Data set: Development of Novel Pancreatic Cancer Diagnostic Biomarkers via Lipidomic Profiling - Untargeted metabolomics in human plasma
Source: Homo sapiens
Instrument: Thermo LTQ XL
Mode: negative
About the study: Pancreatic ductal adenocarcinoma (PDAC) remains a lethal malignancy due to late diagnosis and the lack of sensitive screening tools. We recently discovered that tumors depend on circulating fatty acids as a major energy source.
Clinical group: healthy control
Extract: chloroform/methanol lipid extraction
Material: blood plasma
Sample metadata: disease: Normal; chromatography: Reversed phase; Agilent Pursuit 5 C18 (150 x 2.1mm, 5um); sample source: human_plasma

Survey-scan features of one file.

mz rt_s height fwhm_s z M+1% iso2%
141.0 153 6.8e4 7 - - -
265.1 156 3.2e5 11 - - -
233.2 161 2.5e5 7 - - -
297.2 161 1.4e5 16 - - -
91.0 168 4.2e5 7 - - -
215.2 169 7.6e4 6 - - -
239.1 169 9.2e4 9 - - -
229.2 171 4.6e4 3 - - -
311.2 177 5.3e5 12 1 18 -
249.0 180 1.2e5 38 - - -
173.1 180 7.3e4 48 - - -
391.3 186 7.0e6 6 1 25 3
427.3 186 1.6e6 6 1 25 30
459.3 186 4.2e5 7 1 21 -
449.3 186 2.7e5 7 - - -
454.3 186 1.9e5 3 - - -
91.0 187 4.3e5 8 - - -
105.0 189 1.1e5 21 - - -
325.2 191 6.8e5 10 1 17 -
241.2 191 1.7e5 6 - - -
295.2 191 6.7e4 3 - - -
164.9 191 6.0e4 7 - - -
293.2 192 2.4e5 7 - - -
250.1 193 5.6e5 6 1 14 -
238.9 193 7.1e4 22 - - -
242.9 199 7.9e4 22 - - -
323.2 199 4.5e5 5 - - -
313.1 199 2.7e5 6 - - -
315.1 199 1.0e5 4 - - -
187.1 199 5.6e4 4 - - -
277.2 200 1.2e5 4 - - -
339.2 202 7.4e5 9 1 16 -
181.0 202 2.4e5 82 - - -
249.0 202 1.5e5 32 - - -
297.2 202 1.1e5 9 - - -
170.9 202 9.1e4 19 - - -
344.0 202 6.1e4 9 - - -
159.0 202 6.0e4 7 - - -
243.2 209 1.3e5 9 - - -
512.3 212 5.3e5 5 1 25 -
502.3 212 8.0e4 4 - - -
173.1 213 1.2e5 53 - - -
586.3 213 1.1e5 4 - - -
257.2 213 1.1e5 35 - - -
229.2 213 6.4e4 31 - - -
201.1 213 5.5e4 20 - - -
91.0 215 3.5e5 3 - - -
187.1 215 7.8e4 25 - - -
562.3 215 7.5e4 4 - - -
105.0 215 7.1e4 5 - - -
238.9 215 6.0e4 3 - - -
378.2 219 1.3e5 5 - - -
528.3 219 5.8e4 2 - - -
473.3 220 5.0e5 5 1 30 -
538.3 220 4.9e5 5 1 25 -
243.2 221 8.3e4 13 - - -
269.2 221 8.1e4 5 - - -
229.2 224 5.3e4 2 - - -
249.1 224 1.4e5 4 - - -
285.2 225 1.2e5 33 - - -
271.2 225 1.1e5 47 - - -
612.3 227 1.9e5 5 - - -
524.3 228 3.5e5 5 1 28 -
588.3 228 3.4e5 5 1 31 -
526.3 228 1.2e5 5 - - -
500.3 229 3.1e5 5 1 28 -
295.2 229 9.3e4 4 - - -
564.3 230 1.9e6 5 1 32 6
554.3 230 1.0e5 6 - - -
476.3 231 6.5e5 5 1 24 -
530.3 235 1.4e5 14 - - -
608.3 235 7.9e4 8 - - -
379.2 236 3.4e5 4 - - -
333.2 236 8.1e4 3 - - -
369.2 236 6.4e4 2 - - -
145.1 238 4.8e4 12 - - -
201.1 238 4.5e4 3 - - -
187.1 239 6.9e4 10 - - -
229.2 239 4.6e4 3 - - -
566.3 239 9.9e4 4 - - -
590.3 239 9.0e4 3 - - -
480.3 241 4.7e4 5 - - -
540.3 243 3.4e6 7 1 27 5
452.3 244 3.4e5 5 1 24 -
532.3 245 4.6e4 6 - - -
339.2 246 2.0e5 4 1 26 -
566.3 248 1.7e6 5 1 29 5
297.2 248 2.3e5 4 - - -
556.3 248 9.4e4 4 - - -
478.3 249 2.3e5 5 1 23 -
313.3 249 1.1e5 8 - - -
301.2 250 2.2e5 4 - - -
187.1 250 6.0e4 5 - - -
271.2 252 1.4e6 4 1 17 -
277.2 253 1.5e5 3 - - -
243.2 254 5.3e4 7 - - -
436.3 255 1.8e5 4 - - -
229.2 255 5.3e4 7 - - -
524.3 256 1.5e5 4 - - -
187.1 256 5.7e4 4 - - -
201.1 256 5.2e4 2 - - -
297.2 257 9.4e4 7 - - -
554.3 258 1.5e5 10 - - -
103.0 259 1.1e5 15 - - -
360.3 259 6.8e4 3 - - -
175.0 259 6.0e4 8 - - -
249.0 259 1.4e5 11 - - -
465.3 260 1.1e5 8 - - -
526.3 261 8.5e4 4 - - -
363.2 262 4.8e5 4 1 23 30
327.2 262 1.8e6 4 1 24 -
395.2 262 1.2e5 4 - - -
283.2 262 1.1e5 3 - - -
569.4 265 7.7e4 3 - - -
735.6 265 7.8e4 7 - - -
659.5 266 1.7e5 7 - - -
113.0 267 8.0e5 19 - - -
303.2 267 6.5e5 5 1 20 -
349.3 267 3.7e5 3 - - -
181.0 267 1.8e5 4 - - -
479.4 268 1.3e5 7 - - -
359.3 268 1.3e5 2 - - -
369.3 269 1.0e5 3 - - -
299.3 269 3.2e5 4 - - -
279.2 270 1.3e6 3 1 19 -
313.3 270 2.7e5 6 - - -
445.3 270 1.2e5 4 - - -
325.2 270 1.5e5 3 - - -
363.2 270 1.5e5 3 - - -
342.2 271 9.5e4 3 - - -
480.3 271 6.3e5 5 1 25 -
329.2 271 1.8e5 3 - - -
568.4 272 1.8e6 6 1 28 5
558.3 272 8.9e4 4 - - -
91.0 272 8.2e4 9 - - -
744.4 273 8.1e4 3 - - -
636.3 274 6.2e4 2 - - -
465.3 276 9.4e5 13 1 28 -
187.1 276 6.3e4 8 - - -
493.4 276 5.6e4 4 - - -
173.1 276 1.2e5 9 - - -
201.1 276 5.3e4 6 - - -
213.0 277 8.0e4 11 - - -
229.2 277 5.7e4 6 - - -
243.2 277 4.8e4 5 - - -
169.0 278 5.7e4 9 - - -
257.2 278 4.4e4 7 - - -
329.2 278 9.5e4 4 - - -
479.3 280 1.0e5 4 - - -
299.3 282 3.1e5 6 - - -
464.3 283 1.3e5 4 - - -
297.2 284 1.2e5 5 - - -
507.4 284 7.9e4 7 - - -
255.2 284 5.6e5 3 - - -
327.3 284 4.1e5 5 - - -
441.4 284 2.3e5 3 - - -
301.2 284 1.7e5 3 - - -
313.3 284 1.4e5 10 - - -
353.3 284 1.0e5 11 - - -
339.3 284 8.8e4 6 - - -
285.2 285 5.9e4 9 - - -
325.3 285 1.4e5 6 - - -
113.0 288 1.4e6 12 - - -
181.0 288 2.8e5 12 - - -
249.0 288 2.2e5 13 - - -
317.2 288 1.8e5 5 - - -
367.3 288 9.0e4 8 - - -
281.2 289 2.2e6 4 1 19 -
327.3 289 4.2e5 4 1 23 -
331.3 289 2.3e5 3 - - -
409.4 289 1.6e5 5 - - -
341.3 289 3.2e5 11 - - -
355.3 289 3.2e5 11 - - -
369.3 289 2.6e5 11 - - -
493.3 289 2.4e5 4 - - -
383.4 289 1.6e5 15 - - -
139.0 289 9.9e4 11 - - -
381.3 289 9.3e4 10 - - -
297.2 290 1.4e5 3 - - -
425.4 290 1.5e5 4 - - -
397.4 291 2.2e5 5 - - -
334.3 292 1.0e5 3 - - -
393.3 293 1.4e5 4 - - -
257.2 294 5.0e4 2 - - -
173.1 294 1.3e5 21 - - -
187.1 294 7.6e4 22 - - -
201.1 294 6.1e4 20 - - -
299.3 294 5.1e4 4 - - -
285.2 294 5.1e4 2 - - -
243.2 294 4.9e4 4 - - -
271.2 294 4.4e4 3 - - -
229.2 295 5.9e4 21 - - -
377.3 298 5.8e5 4 1 21 -
379.3 298 1.9e5 4 - - -
387.3 298 1.3e5 4 - - -
404.3 298 9.6e4 5 - - -
103.0 299 9.1e4 9 - - -
346.2 299 5.7e5 5 1 18 -
564.3 299 5.2e5 5 1 31 -
293.2 300 4.3e4 5 - - -
857.5 303 7.2e4 7 - - -
165.0 304 4.9e4 7 - - -
250.1 304 3.9e4 10 - - -
91.0 305 7.0e4 3 - - -
447.4 305 1.3e5 5 - - -
858.5 305 3.5e4 3 - - -
465.3 306 9.0e4 16 - - -
405.3 306 3.4e4 5 - - -
833.5 307 7.5e4 6 1 49 -
139.0 308 6.2e4 12 - - -
648.4 309 5.4e4 2 - - -
187.1 312 5.2e4 13 - - -
145.1 312 3.5e4 8 - - -
159.1 312 3.3e4 8 - - -
215.2 313 3.4e4 7 - - -
341.3 315 8.7e4 9 - - -
293.2 315 5.1e4 6 - - -
285.2 315 4.5e4 7 - - -
327.3 315 6.6e4 12 - - -
395.4 316 4.7e4 4 - - -
411.4 316 1.6e5 7 - - -
299.3 316 5.8e4 11 - - -
393.2 316 5.7e4 3 - - -
409.4 316 5.5e4 4 - - -
283.3 317 4.4e5 4 1 20 -
329.3 317 1.1e5 3 - - -
313.3 317 5.3e4 11 - - -
370.3 318 1.4e5 6 - - -
367.2 319 2.0e5 7 - - -
383.4 319 1.7e5 8 - - -
397.4 319 1.4e5 9 - - -
425.4 319 7.5e4 6 - - -
381.3 319 5.9e4 6 - - -
372.3 319 2.7e5 4 - - -
353.3 319 1.7e5 5 - - -
355.3 319 1.7e5 8 - - -
374.3 319 7.9e4 3 - - -
344.0 321 8.1e4 44 - - -
835.5 322 7.2e4 5 1 59 -
165.0 322 6.6e4 27 - - -
419.3 322 5.9e4 9 - - -
391.3 322 4.9e4 6 - - -
461.4 322 3.7e4 5 - - -
139.0 322 1.1e5 17 - - -
433.3 322 5.2e4 8 - - -
213.0 324 1.0e5 110 - - -
145.7 324 4.0e4 7 - - -
447.4 324 4.2e4 8 - - -
465.3 325 5.3e4 10 - - -
91.0 325 7.4e4 9 - - -
405.3 326 7.9e4 9 - - -
885.5 327 4.2e5 11 1 49 17
115.1 328 4.6e4 11 - - -
77.1 328 3.8e4 8 - - -
861.5 329 1.2e5 13 1 57 -
115.1 329 5.8e4 11 - - -
145.7 329 5.1e4 6 - - -
115.1 329 4.1e4 12 - - -
615.5 329 3.7e4 2 - - -
717.5 333 3.7e4 4 - - -
169.0 336 7.4e4 125 - - -
369.3 337 3.3e4 10 - - -
145.7 339 2.4e4 3 - - -
397.4 344 3.5e4 30 - - -
215.2 344 2.7e4 9 - - -
425.4 345 2.9e4 13 - - -
187.1 346 4.4e4 29 - - -
117.0 347 3.6e4 12 - - -
355.3 347 3.6e4 6 - - -
381.3 347 4.3e4 4 - - -
229.2 350 4.3e4 31 - - -
173.1 350 8.5e4 66 - - -
249.0 350 4.5e4 11 - - -
257.2 350 4.2e4 25 - - -
201.1 350 4.1e4 24 - - -
243.2 350 3.9e4 8 - - -
285.2 350 3.4e4 19 - - -
159.1 350 3.4e4 67 - - -
411.4 350 3.0e4 22 - - -
113.0 351 4.1e5 19 - - -
181.0 351 6.0e4 13 - - -
271.2 351 3.7e4 18 - - -
293.2 351 3.7e4 23 - - -
299.3 351 3.2e4 17 - - -
557.5 351 2.8e4 3 - - -
187.1 354 5.0e4 31 - - -
215.2 355 3.8e4 14 - - -
729.6 356 3.3e4 5 - - -
699.6 357 3.2e4 3 - - -
719.5 361 3.5e5 7 1 41 11
643.6 364 2.4e4 3 - - -
653.6 365 7.1e4 6 1 41 -
187.1 365 3.2e4 9 - - -
745.5 369 2.7e5 9 1 43 11
735.5 370 1.8e4 5 - - -
554.5 371 4.5e4 5 - - -
187.1 375 3.8e4 5 - - -
181.0 375 2.9e4 15 - - -
243.2 375 2.3e4 22 - - -
145.1 377 3.8e4 67 - - -
293.2 377 1.9e4 9 - - -
271.2 377 1.6e4 6 - - -
580.5 380 3.2e4 6 - - -
733.5 381 1.2e5 8 1 44 -
774.5 383 5.6e4 8 1 48 -
163.0 385 1.7e4 34 - - -
115.1 386 1.8e4 13 - - -
187.1 386 3.7e4 21 - - -
138.0 386 3.2e4 29 - - -
744.6 386 2.3e4 3 - - -
131.1 387 2.2e4 40 - - -
293.2 387 1.6e4 4 - - -
800.5 388 6.7e4 6 1 44 -
850.6 390 1.7e4 6 - - -
103.0 391 2.3e4 7 - - -
129.0 391 2.2e4 10 - - -
824.5 392 9.5e4 6 1 47 -
239.1 392 2.3e4 35 - - -
250.1 395 9.2e4 41 1 15 -
155.0 395 3.6e4 40 - - -
826.6 397 5.3e4 5 1 59 -
748.6 401 1.3e5 8 1 24 -
737.5 401 1.4e4 7 - - -
365.3 402 9.3e3 3 - - -
659.5 402 8.8e3 3 - - -
747.6 403 2.9e5 8 - - -
138.0 407 1.0e4 19 - - -
215.2 407 8.7e3 11 - - -
850.6 409 6.5e4 9 1 50 14
762.5 412 2.1e4 7 - - -
243.2 412 7.8e3 27 - - -
776.5 412 2.0e4 5 - - -
773.6 412 1.7e4 5 - - -
826.6 416 8.1e4 8 1 52 16
582.5 416 3.1e4 6 1 36 -
804.6 421 1.2e4 11 - - -
215.2 421 9.0e3 12 - - -
271.2 425 7.2e3 5 - - -
714.5 427 1.5e4 5 - - -
129.0 428 2.2e4 27 - - -
802.6 430 1.0e5 15 1 45 -
111.0 431 1.1e4 21 - - -
746.5 432 2.0e4 9 - - -
251.1 432 1.3e4 32 - - -
131.1 432 1.0e4 23 - - -
828.6 433 5.8e4 21 - - -
103.0 433 3.2e4 11 - - -
293.2 439 1.4e4 5 - - -
243.2 441 2.2e4 8 - - -
772.5 442 7.9e4 6 1 47 -
722.5 443 5.4e5 6 1 44 11
764.5 443 4.2e4 6 - - -
271.2 443 2.0e4 6 - - -
437.4 444 2.4e4 4 - - -
829.6 444 3.0e4 17 - - -
113.0 448 1.6e6 6 1 2 2
748.5 448 6.2e5 7 1 49 12
395.4 448 4.7e4 11 - - -
423.4 448 4.0e4 11 - - -
409.4 448 3.9e4 11 - - -
495.3 448 3.6e4 11 - - -
285.2 448 3.5e4 7 - - -
141.0 449 3.0e4 4 - - -
381.4 450 5.4e4 6 - - -
698.5 450 1.9e5 4 1 40 -
344.0 450 6.7e4 7 - - -
91.0 450 4.2e4 10 - - -
299.3 450 4.1e4 13 - - -
117.0 450 3.7e4 3 - - -
271.2 450 3.6e4 6 - - -
243.2 450 3.6e4 3 - - -
139.0 450 3.5e4 8 - - -
257.2 450 3.5e4 6 - - -
313.3 450 3.1e4 6 - - -
229.2 451 3.7e4 6 - - -
293.2 451 3.2e4 5 - - -
786.6 452 2.9e4 3 - - -
812.6 453 2.7e4 5 - - -
159.1 454 1.9e4 19 - - -
138.0 454 1.7e4 9 - - -
775.6 457 8.4e4 7 1 45 -
115.1 457 1.3e4 5 - - -
778.6 460 2.4e4 7 - - -
878.6 461 1.8e4 6 - - -
790.5 466 1.2e4 5 - - -
804.6 469 9.9e4 13 1 49 14
243.2 471 8.4e3 11 - - -
766.5 476 1.8e4 8 - - -
854.6 477 6.0e4 9 1 55 -
251.1 482 1.3e4 37 - - -
742.5 488 1.7e4 8 - - -
830.6 492 1.1e5 19 1 46 13
250.1 492 8.6e4 200 - - -
103.0 493 3.7e4 7 - - -
129.0 494 2.7e4 38 - - -
187.1 495 2.8e4 9 - - -
774.5 495 1.9e4 7 - - -
187.1 500 3.4e4 9 - - -
181.0 500 2.0e4 5 - - -
243.2 500 1.9e4 38 - - -
